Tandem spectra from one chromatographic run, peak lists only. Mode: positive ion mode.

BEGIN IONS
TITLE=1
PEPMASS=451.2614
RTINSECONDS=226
193.077 136
245.091 141
251.117 155
335.156 138
409.210 121
433.209 185
433.255 135
449.208 503
449.248 392
451.265 999
END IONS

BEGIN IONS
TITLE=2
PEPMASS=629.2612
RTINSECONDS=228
99.082 896
125.098 999
201.094 896
207.054 861
234.133 838
243.131 896
307.062 838
365.145 884
423.188 861
627.257 907
END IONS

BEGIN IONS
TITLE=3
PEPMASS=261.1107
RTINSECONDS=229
121.099 553
187.060 744
189.163 404
219.102 999
221.118 712
225.120 457
226.130 446
231.120 681
245.171 404
259.210 532
END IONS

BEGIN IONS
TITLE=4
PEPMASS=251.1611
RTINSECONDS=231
102.094 60
111.082 67
147.125 71
160.992 72
173.120 55
177.006 65
211.127 62
215.151 61
227.092 73
251.161 999
END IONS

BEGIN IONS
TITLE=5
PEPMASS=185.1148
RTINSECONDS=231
93.039 119
93.071 142
125.079 71
127.089 59
163.086 66
163.118 237
165.947 57
170.065 50
181.084 68
185.113 999
END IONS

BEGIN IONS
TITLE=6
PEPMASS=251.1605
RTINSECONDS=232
91.038 81
95.057 89
105.026 102
107.052 118
149.092 93
192.083 79
214.022 95
235.218 97
239.051 100
251.160 999
END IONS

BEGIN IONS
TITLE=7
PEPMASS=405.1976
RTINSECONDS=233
105.069 623
121.064 615
169.082 599
247.158 511
266.114 615
269.147 999
308.147 527
329.018 511
385.209 879
392.332 583
END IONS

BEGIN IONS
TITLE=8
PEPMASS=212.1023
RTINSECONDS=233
99.044 125
105.034 341
119.086 71
126.100 66
141.084 62
149.060 999
153.091 60
166.135 87
176.173 82
193.120 69
END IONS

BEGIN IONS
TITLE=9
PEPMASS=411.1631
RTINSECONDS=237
163.080 172
167.031 202
183.140 189
199.087 197
233.068 202
266.131 187
292.120 289
377.205 179
409.222 817
411.163 999
END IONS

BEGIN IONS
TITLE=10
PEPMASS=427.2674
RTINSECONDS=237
99.040 157
137.058 102
139.118 102
189.059 116
215.131 261
225.117 110
253.145 102
279.173 102
425.224 100
427.266 999
END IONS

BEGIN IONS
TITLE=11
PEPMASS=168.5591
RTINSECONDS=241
105.034 999
109.060 108
123.115 93
167.029 116
END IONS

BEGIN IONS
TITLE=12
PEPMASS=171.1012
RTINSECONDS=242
97.107 237
99.045 351
101.025 529
105.042 296
109.064 262
125.100 449
135.047 296
149.006 322
157.078 296
171.098 999
END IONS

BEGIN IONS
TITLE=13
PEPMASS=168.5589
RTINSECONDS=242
105.025 983
106.025 999
107.077 104
149.094 208
END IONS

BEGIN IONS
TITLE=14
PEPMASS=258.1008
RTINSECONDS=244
105.036 178
117.091 284
160.986 293
163.075 695
164.080 522
179.000 229
197.010 386
215.023 999
239.127 230
240.133 414
END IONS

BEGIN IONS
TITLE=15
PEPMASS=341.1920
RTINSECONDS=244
105.033 116
151.046 36
163.072 294
225.037 42
229.122 45
261.108 36
301.094 55
305.196 36
339.093 37
341.194 999
END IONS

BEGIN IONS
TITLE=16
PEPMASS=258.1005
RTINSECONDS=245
105.027 176
117.088 339
163.029 191
163.074 688
164.081 999
197.007 364
215.026 413
221.156 176
240.131 336
240.160 179
END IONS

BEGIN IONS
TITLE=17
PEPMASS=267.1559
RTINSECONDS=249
82.074 57
91.056 62
161.089 43
175.990 42
189.135 45
191.071 46
223.119 38
247.116 39
265.142 109
267.155 999
END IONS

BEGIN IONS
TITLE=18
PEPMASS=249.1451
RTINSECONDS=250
152.976 28
167.026 33
173.092 26
197.007 22
207.149 23
213.085 26
233.076 24
237.096 29
246.103 29
249.146 999
END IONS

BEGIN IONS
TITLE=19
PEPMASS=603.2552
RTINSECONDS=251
173.091 61
179.061 47
261.108 296
363.170 68
365.085 124
365.135 999
365.200 53
366.081 75
366.139 370
601.253 86
END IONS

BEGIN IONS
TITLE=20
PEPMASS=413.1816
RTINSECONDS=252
89.059 285
115.039 202
143.112 189
149.060 999
175.106 200
203.092 198
295.148 237
307.120 575
411.148 242
411.236 233
END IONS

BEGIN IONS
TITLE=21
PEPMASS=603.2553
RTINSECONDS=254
89.067 45
226.975 43
259.091 309
261.108 348
262.116 47
365.134 999
365.195 116
366.136 245
367.135 82
471.196 62
END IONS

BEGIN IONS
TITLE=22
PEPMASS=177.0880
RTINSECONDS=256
159.111 81
177.090 999
END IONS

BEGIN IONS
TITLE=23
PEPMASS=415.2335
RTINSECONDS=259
187.009 379
227.128 325
249.174 308
261.109 991
264.124 371
295.157 409
305.231 312
336.168 346
413.138 392
415.231 999
END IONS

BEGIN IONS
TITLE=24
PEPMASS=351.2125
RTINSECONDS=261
95.087 23
135.123 26
175.089 28
193.105 24
241.050 28
299.124 28
333.219 41
349.165 46
349.202 63
351.212 999
END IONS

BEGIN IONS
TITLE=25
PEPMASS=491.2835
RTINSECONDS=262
129.055 407
147.065 231
201.111 999
227.128 453
245.140 270
329.163 589
347.162 492
401.217 534
471.256 275
491.281 416
END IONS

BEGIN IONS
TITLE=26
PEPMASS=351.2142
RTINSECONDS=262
93.071 50
149.052 71
173.085 36
212.109 36
213.037 36
225.103 34
258.078 38
305.229 35
349.198 201
351.211 999
END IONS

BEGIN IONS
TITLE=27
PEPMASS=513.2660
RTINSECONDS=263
184.086 68
233.075 65
261.059 43
261.092 43
267.158 48
275.125 52
385.172 41
469.250 43
511.254 316
513.266 999
END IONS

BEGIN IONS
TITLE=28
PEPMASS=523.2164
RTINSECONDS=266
207.102 98
233.078 100
236.946 103
337.099 132
368.452 102
463.185 93
521.218 109
521.261 194
521.340 434
523.212 999
END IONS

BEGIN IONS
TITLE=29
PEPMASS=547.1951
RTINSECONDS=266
175.092 62
233.079 86
261.110 116
307.147 90
333.154 72
335.188 68
337.105 999
338.109 375
339.112 93
431.194 66
END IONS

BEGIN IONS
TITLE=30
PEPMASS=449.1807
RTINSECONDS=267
245.140 148
246.138 85
259.146 96
293.156 75
333.098 59
411.232 66
429.245 60
431.253 64
447.231 133
449.179 999
END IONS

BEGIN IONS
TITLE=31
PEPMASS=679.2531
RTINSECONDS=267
243.136 60
337.102 696
338.087 114
338.106 154
353.230 108
365.136 999
365.210 54
366.101 58
366.142 233
677.386 49
END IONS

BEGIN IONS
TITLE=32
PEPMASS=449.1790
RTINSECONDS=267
189.114 55
227.125 70
241.146 90
245.136 124
259.149 106
333.093 86
334.095 62
429.243 88
447.240 148
449.177 999
END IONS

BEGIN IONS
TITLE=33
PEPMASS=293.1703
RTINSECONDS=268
99.068 136
111.077 176
165.120 130
183.097 194
199.024 132
217.084 128
235.052 128
235.109 144
291.183 130
293.168 999
END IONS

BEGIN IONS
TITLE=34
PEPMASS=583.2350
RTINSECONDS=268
109.067 69
201.123 159
261.149 78
267.155 117
403.152 76
403.179 110
463.173 69
523.215 268
581.318 63
583.235 999
END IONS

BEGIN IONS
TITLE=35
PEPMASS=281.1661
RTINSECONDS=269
109.101 757
111.082 757
111.117 925
153.107 715
194.065 999
195.176 662
210.065 652
261.180 652
263.149 683
265.263 872
END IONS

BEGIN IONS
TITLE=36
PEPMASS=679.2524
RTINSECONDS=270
177.071 46
190.109 43
211.138 63
231.113 50
335.228 59
337.105 469
338.097 60
363.160 75
365.135 999
366.130 242
END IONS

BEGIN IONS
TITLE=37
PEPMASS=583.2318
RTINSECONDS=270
261.114 114
267.157 156
337.109 80
403.175 102
463.190 192
523.220 140
524.228 106
581.291 91
581.370 97
583.236 999
END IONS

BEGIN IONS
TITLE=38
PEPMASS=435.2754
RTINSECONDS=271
123.069 54
233.082 90
245.134 70
251.140 58
295.203 62
339.183 69
415.232 58
433.212 218
433.254 222
435.270 999
END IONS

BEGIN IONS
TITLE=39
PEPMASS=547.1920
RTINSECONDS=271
233.079 249
261.108 135
307.151 96
309.159 96
337.047 117
337.104 999
338.085 173
338.111 221
369.193 68
545.272 68
END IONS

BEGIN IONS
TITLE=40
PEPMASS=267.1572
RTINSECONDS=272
83.089 271
163.144 385
189.050 385
209.117 312
225.078 281
243.061 260
249.146 349
250.178 260
251.194 999
265.172 401
END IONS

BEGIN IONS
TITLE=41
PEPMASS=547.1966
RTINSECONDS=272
233.083 294
234.085 97
261.115 135
262.100 82
309.209 99
337.104 999
337.202 98
338.105 325
545.304 111
545.359 87
END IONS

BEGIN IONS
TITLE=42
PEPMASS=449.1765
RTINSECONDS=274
149.063 83
193.087 85
229.056 99
261.145 113
262.098 83
265.145 95
429.241 120
447.198 117
447.261 116
449.178 999
END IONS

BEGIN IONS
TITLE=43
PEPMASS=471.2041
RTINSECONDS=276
109.098 96
233.077 377
234.077 155
261.016 92
261.108 999
262.117 97
301.113 85
327.196 80
453.244 154
469.143 285
END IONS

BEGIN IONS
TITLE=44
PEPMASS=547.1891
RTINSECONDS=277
127.114 47
227.131 61
233.078 214
259.077 53
261.115 70
307.121 61
337.105 999
338.061 54
338.094 111
338.113 97
END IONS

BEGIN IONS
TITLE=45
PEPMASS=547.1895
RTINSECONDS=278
233.079 134
235.156 48
261.110 114
314.097 43
335.161 57
335.190 85
337.102 999
338.101 152
339.102 46
545.282 94
END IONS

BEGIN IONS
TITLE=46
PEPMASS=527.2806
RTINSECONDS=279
95.085 51
99.042 64
147.117 43
262.076 45
365.124 59
406.164 49
455.244 45
464.187 49
525.282 69
527.280 999
END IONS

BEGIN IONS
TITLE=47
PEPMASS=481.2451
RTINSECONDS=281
206.098 123
207.104 122
223.098 150
255.146 155
261.114 173
279.153 143
435.178 122
479.190 222
479.264 280
481.240 999
END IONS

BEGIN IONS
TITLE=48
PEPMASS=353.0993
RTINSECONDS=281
79.045 123
91.054 120
121.100 149
161.104 176
171.105 134
179.102 120
183.087 178
241.191 154
274.180 132
351.211 999
END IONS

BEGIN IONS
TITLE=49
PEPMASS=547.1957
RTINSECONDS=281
179.068 50
207.099 60
217.120 58
233.076 158
261.104 98
337.103 999
338.109 186
339.109 57
369.166 64
545.338 52
END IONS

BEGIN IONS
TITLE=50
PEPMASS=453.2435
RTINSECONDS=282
161.096 128
162.102 50
180.178 38
205.124 53
333.198 39
430.125 45
430.148 42
451.235 108
451.265 114
453.247 999
END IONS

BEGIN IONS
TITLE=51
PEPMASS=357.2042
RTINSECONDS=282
105.030 75
111.083 56
118.081 50
125.137 45
161.099 148
163.078 129
179.062 53
179.106 999
180.108 208
355.286 70
END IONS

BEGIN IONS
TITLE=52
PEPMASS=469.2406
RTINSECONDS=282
163.102 87
227.122 334
233.079 367
245.132 302
251.131 82
261.110 999
277.197 104
283.149 103
453.249 485
467.269 180
END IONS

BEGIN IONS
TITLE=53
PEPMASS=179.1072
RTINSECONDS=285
105.032 104
123.016 62
133.098 36
154.986 42
175.021 19
179.107 999
END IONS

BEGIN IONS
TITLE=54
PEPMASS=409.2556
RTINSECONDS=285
149.096 218
163.148 200
185.114 224
223.117 197
260.131 224
309.142 224
333.164 295
407.210 525
407.241 650
409.256 999
END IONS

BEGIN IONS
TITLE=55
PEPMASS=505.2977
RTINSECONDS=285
201.105 388
233.074 829
261.109 999
293.176 324
415.231 332
416.238 348
487.294 315
503.242 307
503.286 748
503.321 327
END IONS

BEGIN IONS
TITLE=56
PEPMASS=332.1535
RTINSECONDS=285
149.018 115
149.038 210
149.060 999
150.063 168
185.118 137
190.954 125
279.199 202
279.235 202
297.238 187
313.236 133
END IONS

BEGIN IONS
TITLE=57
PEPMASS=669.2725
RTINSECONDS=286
169.097 108
227.146 104
337.098 141
353.237 135
429.182 98
549.233 105
609.244 207
610.247 181
667.361 211
669.273 999
END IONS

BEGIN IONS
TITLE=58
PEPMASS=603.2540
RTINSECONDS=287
227.126 123
261.107 665
303.157 143
337.107 174
355.184 126
355.221 159
365.133 999
366.146 220
583.307 150
601.327 212
END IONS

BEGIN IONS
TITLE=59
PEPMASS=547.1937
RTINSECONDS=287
233.079 431
261.110 218
269.142 127
307.181 118
309.173 143
337.106 999
338.109 258
545.249 92
545.282 128
545.319 91
END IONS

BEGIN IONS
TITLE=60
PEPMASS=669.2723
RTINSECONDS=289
227.141 84
263.094 74
337.104 124
369.166 69
489.207 134
549.220 150
609.255 132
667.277 76
667.304 93
669.275 999
END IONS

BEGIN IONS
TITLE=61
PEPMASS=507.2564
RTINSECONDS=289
213.108 61
261.108 999
262.108 153
263.114 72
269.109 76
269.138 103
504.344 59
505.183 67
505.242 137
505.298 86
END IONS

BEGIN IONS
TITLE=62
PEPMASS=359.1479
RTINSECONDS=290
97.022 225
121.059 161
162.970 154
163.074 999
164.085 166
193.050 187
201.052 169
241.079 223
293.204 166
359.145 889
END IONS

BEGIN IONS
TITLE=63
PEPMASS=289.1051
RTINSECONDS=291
88.073 248
95.081 299
106.087 960
146.064 295
202.091 226
231.175 252
245.150 205
259.071 192
270.282 260
289.105 999
END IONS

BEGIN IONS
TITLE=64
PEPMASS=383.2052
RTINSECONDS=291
111.080 216
224.075 204
263.161 207
281.107 201
291.191 696
365.224 318
366.202 222
381.186 282
381.213 261
383.203 999
END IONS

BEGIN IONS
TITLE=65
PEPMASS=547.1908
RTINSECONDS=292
233.078 215
234.062 47
335.086 78
337.102 999
338.111 178
339.176 54
544.248 44
545.249 47
545.314 61
545.348 96
END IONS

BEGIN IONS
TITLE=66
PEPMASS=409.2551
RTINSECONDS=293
165.039 56
165.089 89
197.100 59
223.105 52
239.161 62
355.142 52
393.271 61
407.202 91
407.236 130
409.256 999
END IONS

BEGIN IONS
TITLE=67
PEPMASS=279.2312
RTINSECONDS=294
109.104 169
131.088 177
167.104 172
204.098 166
229.061 198
236.155 169
261.188 169
261.216 254
277.181 198
279.228 999
END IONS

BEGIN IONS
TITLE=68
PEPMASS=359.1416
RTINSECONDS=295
115.977 107
135.078 100
139.026 117
163.077 238
164.075 122
183.097 130
323.191 111
325.124 124
342.733 111
359.142 999
END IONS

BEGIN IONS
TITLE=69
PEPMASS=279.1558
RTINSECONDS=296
117.098 53
121.103 42
125.060 42
149.049 49
179.153 42
193.100 40
222.150 42
233.134 82
239.039 43
279.154 999
END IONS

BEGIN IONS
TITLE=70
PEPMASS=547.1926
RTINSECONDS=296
233.064 91
261.109 61
263.133 46
279.157 41
307.093 95
337.019 53
337.105 999
338.103 214
545.267 52
545.328 55
END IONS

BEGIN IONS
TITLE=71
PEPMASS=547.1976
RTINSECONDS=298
161.138 67
261.081 115
261.112 146
307.094 454
308.096 99
335.226 77
337.104 999
338.107 95
545.262 71
545.327 121
END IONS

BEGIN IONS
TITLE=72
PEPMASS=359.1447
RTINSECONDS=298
106.039 191
147.045 204
148.046 395
149.064 189
161.105 194
163.078 762
211.090 179
278.237 196
323.083 166
359.140 999
END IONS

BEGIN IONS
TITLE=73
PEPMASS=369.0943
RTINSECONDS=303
93.074 41
98.983 41
105.035 39
149.049 59
217.044 999
218.048 126
319.183 44
334.202 44
367.156 89
367.185 61
END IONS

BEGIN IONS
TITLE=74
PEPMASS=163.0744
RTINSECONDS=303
105.034 334
106.035 55
163.073 999
END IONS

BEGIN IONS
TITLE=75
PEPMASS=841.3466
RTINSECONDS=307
279.168 62
339.203 52
481.218 65
541.242 47
601.255 57
721.286 57
721.297 68
781.315 111
782.337 88
841.346 999
END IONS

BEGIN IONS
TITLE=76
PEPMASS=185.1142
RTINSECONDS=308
139.076 133
179.101 98
179.979 66
185.114 999
END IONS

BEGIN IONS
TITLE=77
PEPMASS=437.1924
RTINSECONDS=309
129.054 77
176.074 77
189.120 93
293.148 90
314.036 84
335.196 86
421.214 96
435.149 98
435.260 312
437.189 999
END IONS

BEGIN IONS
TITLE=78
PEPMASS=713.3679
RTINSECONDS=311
177.054 999
178.060 148
189.090 82
203.100 87
247.055 159
327.160 197
398.228 73
521.220 96
653.293 68
713.372 343
END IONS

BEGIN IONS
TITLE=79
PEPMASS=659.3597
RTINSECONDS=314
227.128 481
337.100 604
343.183 504
345.159 999
365.135 649
415.236 895
453.258 454
471.254 463
657.320 604
659.352 527
END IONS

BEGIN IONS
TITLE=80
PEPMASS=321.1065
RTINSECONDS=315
107.085 60
111.120 62
175.102 57
247.165 57
258.177 69
292.225 56
301.308 89
319.189 59
319.300 436
321.109 999
END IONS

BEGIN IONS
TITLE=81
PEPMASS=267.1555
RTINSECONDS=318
126.099 118
149.085 106
183.140 83
203.096 118
205.155 125
215.150 93
241.030 127
248.055 99
249.144 199
267.155 999
END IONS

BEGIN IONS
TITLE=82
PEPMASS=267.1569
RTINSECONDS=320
126.084 69
141.094 78
153.089 85
167.128 82
189.127 63
218.062 60
233.184 67
251.183 85
251.203 67
267.155 999
END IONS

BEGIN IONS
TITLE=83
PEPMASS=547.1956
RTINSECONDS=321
228.126 54
233.078 150
253.163 52
293.208 56
337.102 999
338.110 262
339.117 64
515.311 60
545.316 95
545.358 90
END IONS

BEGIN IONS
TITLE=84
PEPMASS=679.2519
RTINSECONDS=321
217.122 72
300.213 55
337.098 485
338.102 113
362.322 88
365.134 999
365.226 99
366.095 54
366.141 302
367.125 53
END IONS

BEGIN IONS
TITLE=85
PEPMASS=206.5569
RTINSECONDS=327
83.089 88
105.035 999
106.032 73
111.045 124
160.991 126
161.997 105
178.994 96
195.053 197
197.012 100
200.979 86
END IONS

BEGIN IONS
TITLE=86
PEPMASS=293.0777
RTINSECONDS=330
85.029 95
92.060 97
105.130 85
171.102 117
185.131 77
187.110 100
247.215 78
263.210 94
291.182 178
293.075 999
END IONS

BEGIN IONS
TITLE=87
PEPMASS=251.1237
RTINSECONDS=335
98.961 89
100.083 91
107.087 153
119.091 99
121.095 99
137.093 112
201.078 114
223.205 108
245.968 165
251.124 999
END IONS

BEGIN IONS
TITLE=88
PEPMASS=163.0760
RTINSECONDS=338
105.032 629
163.077 999
END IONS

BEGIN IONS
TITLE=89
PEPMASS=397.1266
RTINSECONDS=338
105.035 113
149.064 170
209.113 100
245.076 999
246.079 162
337.102 102
357.143 132
365.107 129
395.270 145
397.129 504
END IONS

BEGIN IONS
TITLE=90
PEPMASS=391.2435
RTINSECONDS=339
118.064 100
163.082 86
190.086 92
268.182 83
300.276 98
337.285 89
370.213 83
373.244 88
389.232 92
391.239 999
END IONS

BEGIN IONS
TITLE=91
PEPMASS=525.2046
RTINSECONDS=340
192.125 81
255.219 91
305.082 102
305.108 212
404.172 91
409.128 77
508.281 76
523.163 124
523.297 117
525.204 999
END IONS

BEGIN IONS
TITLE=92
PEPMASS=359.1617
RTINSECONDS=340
99.046 192
105.028 213
149.143 217
163.049 241
163.078 999
216.133 217
243.125 217
248.033 189
357.266 304
359.159 646
END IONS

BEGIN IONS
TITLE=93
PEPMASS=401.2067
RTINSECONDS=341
99.078 652
197.076 570
219.077 621
271.086 683
281.179 621
289.078 999
337.102 601
345.151 999
364.255 663
399.317 805
END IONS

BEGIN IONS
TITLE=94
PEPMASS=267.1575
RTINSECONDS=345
98.982 646
123.120 113
155.044 168
156.042 113
161.115 118
215.017 113
225.129 131
232.214 159
251.192 314
267.154 999
END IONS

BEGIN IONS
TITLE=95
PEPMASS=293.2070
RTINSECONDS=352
95.084 91
137.138 76
182.045 70
205.129 72
238.104 71
275.201 123
277.206 130
291.192 94
291.229 88
293.205 999
END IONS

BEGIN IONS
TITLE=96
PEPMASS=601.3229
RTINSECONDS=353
99.085 25
227.132 28
259.093 34
261.110 999
262.110 102
365.133 880
366.134 134
529.242 29
599.316 32
601.326 26
END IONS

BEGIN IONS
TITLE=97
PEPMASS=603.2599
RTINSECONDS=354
259.099 49
261.050 26
261.109 947
262.112 123
263.115 24
365.030 27
365.135 999
366.138 269
367.149 31
601.377 30
END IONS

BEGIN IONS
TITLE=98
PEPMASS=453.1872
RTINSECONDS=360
235.095 80
296.245 69
309.246 65
311.044 96
416.223 85
432.257 70
450.287 159
451.249 197
451.287 305
453.186 999
END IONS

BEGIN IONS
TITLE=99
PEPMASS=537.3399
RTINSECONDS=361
105.039 87
160.988 47
163.075 100
164.082 71
245.140 48
364.118 63
503.140 86
519.366 60
535.329 102
537.337 999
END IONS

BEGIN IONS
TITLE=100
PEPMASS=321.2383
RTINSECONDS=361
151.150 86
161.129 108
162.134 86
177.125 128
217.087 122
245.208 148
299.238 94
312.934 104
316.138 84
321.239 999
END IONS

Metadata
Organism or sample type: Homo sapiens
MS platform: maXis
Run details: method: reverse phase C18, positive ESI, maXis II; treatment: decomposition of donor body outdoors; clinical group: deceased; material: skin swab; extract: 80% methanol
Project: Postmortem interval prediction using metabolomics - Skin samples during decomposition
